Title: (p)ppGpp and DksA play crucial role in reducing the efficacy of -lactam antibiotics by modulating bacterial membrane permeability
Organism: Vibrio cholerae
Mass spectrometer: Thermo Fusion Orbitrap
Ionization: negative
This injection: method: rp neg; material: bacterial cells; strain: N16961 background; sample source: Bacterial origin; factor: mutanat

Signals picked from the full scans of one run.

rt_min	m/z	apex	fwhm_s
12.23	332.922	1.9e4	37
12.23	547.857	1.3e4	30
12.23	349.912	1.2e4	34
12.23	308.916	1.1e4	51
12.23	204.957	1.0e4	57
12.23	666.842	8.6e3	34
12.23	615.845	8.0e3	34
12.23	438.874	7.7e3	25
12.23	588.826	7.4e3	30
12.23	281.925	7.3e3	27
12.23	718.856	5.2e3	32
12.23	187.934	4.9e3	50
12.26	582.881	2.5e4	39
12.26	468.897	1.4e4	41
12.26	379.931	1.4e4	39
12.26	90.993	1.3e4	43
12.26	650.869	1.3e4	32
12.26	255.922	1.2e4	74
12.26	599.871	1.1e4	44
12.26	498.916	6.0e3	37
12.26	683.833	5.9e3	21
12.26	614.829	5.5e3	21
12.26	393.894	5.2e3	34
12.26	146.988	5.1e3	43
12.26	143.108	5.0e3	69
12.26	147.970	4.8e3	44
12.26	506.862	4.7e3	28
12.26	677.816	4.6e3	16
12.26	402.870	4.6e3	32
12.26	112.971	4.4e3	23
12.26	464.879	4.3e3	23
12.29	598.855	1.7e4	35
12.29	374.907	1.6e4	57
12.29	510.882	9.1e3	27
12.29	90.995	8.3e3	23
12.29	604.872	8.0e3	25
12.29	548.874	7.3e3	43
12.29	656.814	7.0e3	16
12.29	376.904	5.9e3	43
12.29	339.883	5.7e3	35
12.29	616.862	3.8e3	14
12.32	174.002	1.7e4	48
12.32	536.884	1.0e4	34
12.32	485.887	8.1e3	37
12.32	130.979	3.9e3	28
12.35	323.909	1.7e4	53
12.35	400.910	1.7e4	39
12.35	91.014	7.0e3	12
12.35	257.919	5.8e3	37
12.35	407.871	5.8e3	27
12.35	458.868	5.8e3	46
12.35	621.862	4.4e3	32
12.35	76.988	4.2e3	35
12.35	118.931	4.0e3	16
12.35	408.887	3.5e3	62
12.37	520.911	1.6e4	48
12.37	459.884	8.7e3	50
12.37	553.875	8.2e3	35
12.37	244.972	7.6e3	30
12.37	325.907	7.4e3	43
12.37	181.977	6.6e3	46
12.37	172.958	6.3e3	34
12.37	313.881	6.0e3	41
12.37	126.979	4.3e3	35
12.37	409.006	4.2e3	27
12.37	444.891	4.0e3	19
12.37	136.932	3.4e3	18
12.37	507.876	3.1e3	21
12.40	154.974	3.0e4	44
12.40	240.929	1.5e4	43
12.40	588.898	9.3e3	41
12.40	640.840	7.4e3	50
12.40	543.846	4.1e3	28
12.40	222.950	3.9e3	16
12.40	289.934	3.9e3	19
12.40	594.843	3.4e3	23
12.40	182.977	3.3e3	14
12.43	452.923	3.0e4	48
12.43	417.900	9.4e3	43
12.43	578.869	6.1e3	37
12.43	176.962	3.4e3	11
12.43	420.900	3.2e3	19
12.46	442.894	1.3e4	43
12.46	296.890	9.0e3	55
12.46	605.889	6.8e3	50
12.46	527.872	6.3e3	28
12.46	486.903	4.9e3	87
12.49	91.014	1.5e4	21
12.49	114.990	9.1e3	16
12.49	667.859	7.0e3	30
12.49	526.856	5.1e3	34
12.49	298.944	5.0e3	34
12.49	88.988	4.0e3	18
12.52	401.926	2.3e4	64
12.52	280.938	1.2e4	35
12.52	237.956	3.4e3	28
12.55	656.886	4.7e3	30
12.55	196.947	3.3e3	39
12.58	166.994	5.8e3	27
12.58	421.884	3.5e3	19
12.58	306.924	3.1e3	21
12.61	469.913	1.4e4	62
12.61	177.957	1.2e4	64
12.61	169.087	3.2e3	12
12.64	91.014	1.5e4	14
12.64	114.990	8.0e3	23
12.64	135.031	6.5e3	41
12.64	201.932	6.5e3	34
12.64	132.030	5.5e3	35
12.64	202.961	5.0e3	42
12.64	136.983	3.7e3	19
12.64	367.919	3.2e3	11
12.67	136.863	1.5e4	18
12.67	537.901	1.0e4	43
12.67	164.998	5.7e3	59
12.67	617.226	3.2e3	18
12.70	96.960	3.0e4	21
12.70	112.999	1.5e4	76
12.70	90.995	7.7e3	16
12.70	184.950	7.6e3	46
12.70	90.773	5.2e3	58
12.70	315.934	4.2e3	18
12.70	179.035	3.8e3	92
12.73	330.921	4.6e3	27
12.73	584.174	4.5e3	12
12.76	192.993	2.7e4	50
12.76	561.541	6.1e3	19
12.76	320.953	5.7e3	41
12.76	365.889	4.8e3	28
12.76	152.925	4.1e3	45
12.76	141.019	2.7e3	30
12.79	91.014	1.5e4	11
12.79	126.881	4.4e3	9
12.79	482.900	3.8e3	25
12.82	219.952	5.4e3	91
12.85	128.959	3.2e4	21
12.85	201.889	4.5e3	87
12.85	377.005	3.7e3	37
12.88	242.976	9.1e3	41
12.88	238.937	5.9e3	53
12.88	150.947	5.0e3	23
12.91	270.971	1.6e4	35
12.94	90.992	1.2e4	14
12.94	554.891	3.7e3	30
12.94	138.860	3.3e3	12
12.94	667.859	3.2e3	14
12.94	118.931	3.1e3	18
12.94	392.930	2.9e3	18
12.97	339.992	3.6e3	18
12.97	140.035	3.4e3	14
12.97	203.886	3.1e3	41
12.97	262.912	2.6e3	11
12.97	248.922	2.5e3	12
12.99	204.993	4.0e3	19
12.99	201.113	3.6e3	34
12.99	378.897	3.0e3	21
13.02	596.166	1.2e4	37
13.02	135.031	5.8e3	43
13.02	366.911	5.0e3	59
13.02	204.925	4.0e3	73
13.02	236.937	3.8e3	18
13.02	130.957	3.4e3	12
13.02	215.010	2.4e3	12
13.05	174.829	5.5e3	39
13.05	456.862	4.1e3	18
13.05	222.985	3.6e3	16
13.08	258.959	5.6e3	48
13.08	91.235	5.3e3	50
13.08	383.052	4.4e3	23
13.08	76.988	4.0e3	18
13.08	110.976	3.4e3	11
13.08	199.849	3.0e3	18
13.11	90.995	1.0e4	12
13.11	146.046	4.3e3	57
13.11	426.023	3.4e3	14
13.11	218.932	3.1e3	23
13.11	113.000	2.5e3	14
13.14	128.959	2.6e4	29
13.14	392.868	4.4e3	30
13.14	318.930	3.9e3	62
13.14	314.953	3.9e3	25
13.14	222.950	3.8e3	36
13.17	170.946	4.1e3	55
13.17	254.927	3.7e3	7
13.17	199.098	3.3e3	62
13.20	596.667	7.0e3	52
13.20	125.024	3.2e3	22
13.20	194.856	3.0e3	14
13.20	126.019	2.9e3	11
13.20	146.933	2.6e3	22
13.23	90.993	1.8e4	27
13.23	440.912	4.7e3	13
13.23	418.889	3.3e3	22
13.23	354.945	3.2e3	39
13.26	134.047	2.9e4	52
13.26	403.879	4.4e3	22
13.26	155.071	3.8e3	25
13.26	159.887	3.6e3	13
13.26	112.971	2.5e3	27
13.30	197.890	3.4e4	7
